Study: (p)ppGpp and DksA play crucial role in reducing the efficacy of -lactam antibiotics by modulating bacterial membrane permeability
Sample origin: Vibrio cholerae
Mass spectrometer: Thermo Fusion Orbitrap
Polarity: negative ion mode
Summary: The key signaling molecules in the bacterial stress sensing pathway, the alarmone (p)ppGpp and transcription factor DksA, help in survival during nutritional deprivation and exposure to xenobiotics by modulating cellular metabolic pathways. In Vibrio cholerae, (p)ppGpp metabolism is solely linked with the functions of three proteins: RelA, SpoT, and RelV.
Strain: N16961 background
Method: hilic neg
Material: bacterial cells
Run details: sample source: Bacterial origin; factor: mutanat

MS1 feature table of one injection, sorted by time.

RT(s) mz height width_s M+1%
290 898.8812 1.4e4 27 -
290 625.1975 1.2e4 21 -
290 549.9733 1.0e4 14 -
290 679.0622 8.3e3 21 -
290 391.0212 8.1e3 147 -
290 281.8552 6.3e3 16 -
290 750.9970 5.7e3 21 -
290 653.7448 5.6e3 30 -
290 241.8843 5.3e3 18 66
292 639.1091 3.5e4 25 19
292 469.9207 2.7e4 30 -
292 677.0648 1.7e4 25 -
292 679.0804 6.7e3 18 -
292 623.1350 6.6e3 11 -
292 146.0174 6.0e3 11 -
292 241.1811 5.1e3 11 -
294 187.0724 2.2e4 7 -
294 439.9786 2.1e4 28 -
294 713.0418 1.5e4 25 -
294 450.0073 1.4e4 30 -
294 282.1416 1.2e4 12 -
294 788.9714 8.8e3 25 -
294 133.0152 8.4e3 11 -
294 433.9444 7.6e3 28 -
294 717.4715 6.0e3 18 -
294 537.9556 5.9e3 25 -
294 152.9862 5.7e3 7 -
294 527.9268 5.1e3 16 -
294 771.0003 4.9e3 16 -
295 464.0229 1.6e4 21 -
295 453.9942 1.3e4 28 -
295 617.7865 1.2e4 32 -
295 380.8894 6.2e3 80 -
295 515.9083 5.9e3 18 -
295 193.0718 5.0e3 14 -
297 745.5031 6.3e3 20 -
297 677.9975 5.3e3 9 -
299 602.0682 1.1e4 16 -
299 676.0004 6.1e3 14 -
301 155.0016 5.3e4 177 -
301 201.1244 1.8e4 11 -
301 274.1412 8.5e3 7 -
301 253.0930 8.1e3 20 -
301 243.0278 6.7e3 23 -
301 340.8143 5.4e3 9 -
304 466.1334 2.7e4 7 -
304 106.0409 1.6e4 23 -
304 329.0048 1.5e4 13 -
304 401.0259 1.2e4 13 -
304 692.6333 1.1e4 14 -
304 416.9528 9.2e3 11 -
304 345.9949 7.9e3 13 -
304 454.8615 7.2e3 11 -
304 244.9956 5.7e3 7 -
304 546.7659 5.4e3 7 -
304 113.0606 5.3e3 39 -
306 394.9056 4.3e4 14 -
306 529.0498 3.4e4 11 -
306 343.0204 3.3e4 14 -
306 542.7710 2.9e4 14 -
306 602.9826 2.0e4 9 -
306 616.7037 1.8e4 12 -
306 452.8644 1.8e4 14 -
306 544.7682 1.7e4 14 -
306 378.9318 1.5e4 14 -
306 363.1200 1.4e4 11 -
306 676.9153 1.3e4 9 -
306 396.9029 1.1e4 16 -
306 678.9124 1.0e4 11 -
306 604.9800 1.0e4 9 -
306 620.6984 8.0e3 11 -
306 752.8447 8.0e3 9 -
306 660.9414 7.2e3 9 -
306 750.5922 6.5e3 9 -
306 764.5688 4.9e3 9 -
308 392.9085 5.8e4 14 -
308 468.8383 5.3e4 14 -
308 466.8411 4.1e4 14 -
308 491.0940 3.6e4 11 -
308 344.9686 3.2e4 9 -
308 303.0020 3.1e4 14 -
308 376.9347 1.8e4 14 -
308 470.8355 1.8e4 14 -
308 540.7739 1.7e4 14 -
308 528.1352 1.7e4 20 -
308 526.7971 1.6e4 14 -
308 152.9957 1.6e4 13 -
308 450.8672 1.5e4 14 -
308 524.7998 1.4e4 13 -
308 618.7009 1.4e4 14 -
308 528.7940 1.1e4 13 -
308 676.6594 1.1e4 14 -
308 690.6361 1.1e4 12 -
308 600.7299 1.1e4 14 -
308 327.0465 1.0e4 11 -
308 171.0063 9.2e3 12 -
308 614.7066 8.9e3 16 -
308 304.9991 8.8e3 13 -
308 602.7272 8.5e3 16 -
308 674.6624 8.5e3 14 -
308 694.6311 7.2e3 11 -
308 748.5950 5.3e3 11 -
308 156.0665 5.3e3 27 -
310 246.0209 1.3e4 18 -
310 298.1774 1.1e4 23 -
310 232.0053 7.6e3 20 -
310 490.8858 7.3e3 11 -
310 766.5663 6.2e3 11 -
310 116.0796 6.2e3 21 -
310 598.7327 5.7e3 11 -
310 492.8830 5.5e3 11 -
310 115.9205 5.3e3 14 -
311 227.1402 4.6e4 11 -
311 173.0091 4.5e4 44 -
311 203.1037 8.0e3 12 -
311 309.8594 7.3e3 20 -
311 188.9717 6.3e3 53 -
311 292.8378 5.6e3 46 -
311 93.0092 5.3e3 25 -
311 99.0450 5.0e3 44 -
313 146.0457 5.9e4 11 -
313 166.8349 5.2e4 11 -
313 247.0405 4.9e4 14 -
313 256.7672 4.8e4 29 -
313 316.7231 4.5e4 20 -
313 161.8422 4.4e4 9 -
313 330.6998 4.3e4 18 -
313 281.0362 4.0e4 11 -
313 182.8345 3.8e4 36 -
313 166.8365 3.8e4 9 -
313 164.8379 3.8e4 11 -
313 260.7615 3.7e4 34 -
313 184.8315 3.4e4 37 -
313 482.5595 3.2e4 12 -
313 208.9347 3.1e4 7 -
313 408.6268 3.1e4 14 -
313 159.8450 3.0e4 11 -
313 406.6297 2.6e4 18 -
313 259.8164 2.6e4 14 -
313 314.7259 2.6e4 20 -
313 336.6916 2.6e4 20 -
313 242.7903 2.5e4 36 -
313 158.8466 2.5e4 18 -
313 480.5622 2.4e4 14 -
313 173.0567 2.3e4 11 -
313 209.0667 2.2e4 18 -
313 155.0097 2.1e4 25 -
313 466.5851 2.0e4 12 -
313 163.8393 2.0e4 9 -
313 311.0999 1.9e4 14 -
313 556.4921 1.9e4 12 -
313 392.6528 1.8e4 12 -
313 243.0625 1.8e4 11 -
313 558.4893 1.7e4 12 -
313 390.6554 1.7e4 18 -
313 167.8366 1.7e4 11 -
313 110.8999 1.5e4 57 -
313 540.5179 1.5e4 18 -
313 542.5154 1.4e4 16 -
313 144.8696 1.4e4 12 -
313 404.6325 1.3e4 18 -
313 554.4950 1.3e4 18 -
313 630.4248 1.2e4 12 -
313 614.4510 1.2e4 21 -
313 320.7176 1.2e4 14 -
313 486.5541 1.2e4 14 -
313 202.9605 1.2e4 14 -
313 210.9316 1.1e4 14 -
313 154.8686 1.1e4 41 -
313 692.3780 1.1e4 21 -
313 468.5827 1.0e4 18 -
313 304.1516 1.0e4 13 -
313 186.8286 1.0e4 41 -
313 147.0298 9.8e3 14 -
313 616.4481 9.7e3 21 -
313 632.4221 9.7e3 16 -
313 185.0568 9.5e3 14 -
313 560.4867 9.4e3 21 -
313 231.9786 9.4e3 16 -
313 478.5650 9.3e3 18 -
313 706.3548 9.0e3 18 -
313 221.9707 8.2e3 16 -
313 402.1175 7.8e3 18 -
313 331.1626 7.7e3 43 -
313 155.0461 7.1e3 18 -
313 672.4102 7.0e3 18 -
313 179.8418 6.5e3 32 -
313 634.4196 6.4e3 9 -
313 694.3751 6.1e3 7 -
313 544.5130 6.0e3 11 -
313 382.8864 5.3e3 37 -
313 190.0370 5.3e3 32 -
313 213.8799 5.2e3 18 -
315 155.8655 4.0e4 55 -
315 318.7202 3.0e4 20 -
315 119.9468 2.5e4 30 -
315 232.9755 2.3e4 68 -
315 484.5569 2.1e4 12 -
315 193.8156 1.8e4 41 -
315 686.1417 1.7e4 12 -
315 240.7933 1.7e4 16 -
315 261.8925 1.5e4 27 -
315 690.3812 1.3e4 14 -
315 244.7875 1.2e4 14 -
315 688.3838 1.2e4 16 -
315 96.9219 1.1e4 27 -
315 174.8395 1.1e4 11 -
315 262.7590 1.0e4 39 -
315 300.7490 9.5e3 18 -
315 394.6501 8.5e3 18 -
315 206.0024 8.4e3 11 -
315 288.1566 8.0e3 16 -
315 121.9439 7.6e3 48 -
315 168.8575 7.6e3 34 -
315 988.1091 7.1e3 14 -
315 986.1118 7.0e3 21 -
315 170.9111 6.8e3 39 -
315 686.3869 6.3e3 21 -
315 221.8426 6.1e3 13 -
315 272.0626 5.1e3 11 -
315 416.8475 4.8e3 23 -
317 924.4862 3.6e4 30 106
317 149.0454 3.1e4 11 -
317 960.0235 2.7e4 25 -
317 358.1985 1.9e4 39 -
317 344.1829 1.9e4 11 -
317 977.4964 1.0e4 21 77
317 177.8447 8.9e3 25 -
317 167.0210 8.6e3 7 -
317 975.0149 8.5e3 23 -
317 290.8406 6.9e3 53 -
317 263.8897 6.9e3 30 -
317 298.7521 5.6e3 7 -
317 146.9658 5.2e3 27 -
319 97.0657 5.7e4 9 -
319 410.6242 1.8e4 21 -
319 464.5875 1.6e4 23 -
319 888.9688 1.3e4 25 105
319 538.5209 1.3e4 14 -
319 166.8331 1.3e4 30 -
319 628.4275 9.2e3 12 -
319 338.6889 6.9e3 28 -
319 157.8625 6.8e3 46 -
319 315.1677 6.0e3 28 -
319 676.4042 5.2e3 12 -
319 274.1411 5.2e3 25 -
320 166.8605 8.7e3 53 -
320 223.0015 8.4e3 14 -
320 221.8525 6.7e3 23 -
320 178.9429 5.5e3 59 -
322 98.9667 2.9e4 44 -
322 187.0098 1.0e4 53 -
322 280.8117 1.0e4 34 -
322 168.9141 8.7e3 46 -
322 219.8554 7.8e3 34 -
322 218.9598 5.5e3 43 -
322 378.7702 4.9e3 20 -
324 145.0505 3.3e4 12 -
324 923.0001 2.5e4 23 -
324 187.1088 1.9e4 11 -
324 960.5253 9.8e3 32 -
324 136.8628 8.2e3 16 -
324 284.1618 6.4e3 25 -
324 300.8693 6.1e3 36 -
324 123.0086 5.5e3 35 -
326 146.0821 3.4e4 14 -
326 477.1728 2.2e4 11 -
326 214.0488 2.0e4 14 -
326 237.0916 1.9e4 7 -
326 326.1097 1.2e4 12 -
326 191.0561 1.1e4 27 -
326 282.8089 9.5e3 48 -
326 856.9786 9.3e3 9 71
326 296.1352 8.5e3 9 -
326 102.0276 7.2e3 39 -
326 324.9138 6.9e3 37 -
326 127.0147 6.1e3 43 -
326 198.0748 6.1e3 12 -
326 297.0831 6.0e3 14 -
326 943.9660 5.7e3 7 -
327 113.0242 3.5e4 19 -
327 242.0519 3.5e4 14 -
327 239.0773 2.7e4 14 -
327 225.0617 2.0e4 16 -
327 500.6578 1.8e4 20 -
327 359.1197 8.9e3 9 -
327 153.0668 8.5e3 16 -
327 403.8616 7.7e3 9 -
327 213.1497 5.8e3 43 -
327 477.7943 5.7e3 11 -
327 151.0611 5.7e3 69 -
327 348.9254 5.0e3 21 -
329 279.0391 6.0e4 11 -
329 161.0454 3.5e4 18 -
329 201.8020 3.4e4 39 -
329 216.0514 2.4e4 9 -
329 91.0035 2.2e4 165 -
329 258.0566 2.0e4 9 -
329 163.0400 1.8e4 16 -
329 133.0141 1.8e4 7 -
329 327.9319 1.2e4 12 -
329 213.0172 7.4e3 21 -
329 401.8645 6.1e3 11 -
329 345.1782 5.2e3 23 -
331 202.9874 4.8e4 59 -
331 253.9993 3.6e4 14 -
331 143.0349 3.0e4 19 -
331 925.4904 2.8e4 28 -
331 923.5018 2.5e4 23 72
331 278.0438 2.3e4 12 -
331 360.1303 1.4e4 11 -
331 213.1245 1.3e4 28 -
331 255.9964 1.2e4 12 -
331 925.9922 1.1e4 9 -
331 218.0225 1.1e4 11 -
331 264.0281 1.0e4 12 -
331 967.0179 9.1e3 32 -
331 329.9292 8.2e3 11 -
331 314.8850 8.1e3 50 -
331 238.0253 6.6e3 11 -
331 169.8769 6.3e3 27 -
331 420.2507 5.5e3 23 -
331 337.0545 5.3e3 11 -
331 932.4842 4.9e3 11 -
333 180.0594 1.3e4 19 -
333 540.7737 1.1e4 11 -
333 293.1146 8.9e3 16 -
333 241.1811 5.9e3 53 -
333 230.9235 5.0e3 28 -
334 344.1829 2.1e4 14 -
334 542.7709 1.4e4 11 -
334 416.9531 1.1e4 9 -
334 327.0465 1.1e4 9 -
334 295.0672 1.0e4 7 -
334 152.9957 9.5e3 11 -
334 470.8354 9.4e3 9 -
334 203.0231 8.6e3 37 -
334 329.0049 8.6e3 7 -
334 212.0332 8.4e3 11 -
334 616.7040 8.0e3 9 -
334 396.9027 7.5e3 14 -
334 544.7684 7.2e3 11 -
334 197.0067 5.2e3 7 -
334 151.0399 5.2e3 30 -
336 343.0204 3.1e4 12 -
336 392.9086 3.1e4 11 -
336 394.9056 2.2e4 11 -
336 466.8411 2.0e4 11 -
336 231.0148 1.9e4 7 -
336 468.8381 1.9e4 11 -
336 303.0020 1.8e4 9 -
336 529.0499 1.8e4 7 -
336 212.9808 1.8e4 11 -
336 172.9622 1.4e4 9 -
336 491.0941 1.1e4 7 -
336 376.9345 1.0e4 12 -
336 452.8644 1.0e4 9 -
336 440.9975 1.0e4 7 -
336 490.8857 9.1e3 12 -
336 450.8672 8.1e3 11 -
336 202.0263 7.5e3 48 -
336 526.7971 7.5e3 9 -
336 110.0246 6.8e3 57 -
336 262.8690 6.6e3 7 -
336 378.9318 6.4e3 7 -
336 150.9802 6.4e3 9 -
336 302.8221 5.6e3 9 -
336 143.0210 5.3e3 27 -
336 618.7011 5.0e3 9 -
338 188.9362 3.5e4 11 -
338 187.0976 1.4e4 66 -
338 415.2201 9.5e3 12 -
338 117.0555 9.0e3 135 -
338 275.8453 6.6e3 9 -
338 226.8922 5.9e3 7 -
338 220.9960 5.7e3 43 -
340 201.0255 4.6e4 55 8
340 201.8021 2.3e4 11 -
340 396.6766 8.0e3 16 -
340 219.8555 6.3e3 11 -
340 386.6664 6.2e3 12 -
340 214.9600 5.7e3 11 -
340 153.0304 4.9e3 44 -
340 158.1266 4.8e3 39 -
342 135.9208 2.5e4 46 -
342 192.9586 2.0e4 43 -
342 314.7310 1.4e4 18 -
342 91.0300 1.1e4 64 -
342 229.0300 6.8e3 21 -
342 370.8514 6.7e3 18 -
342 167.0713 6.7e3 21 -
342 251.0774 6.7e3 14 -
342 169.8769 6.6e3 9 -
342 360.8227 6.5e3 23 -
342 448.6199 6.5e3 11 -
342 178.8429 6.4e3 16 -
342 296.9189 6.3e3 19 -
342 215.0099 5.9e3 51 -
342 374.6869 5.5e3 18 -
342 322.8016 5.5e3 19 -
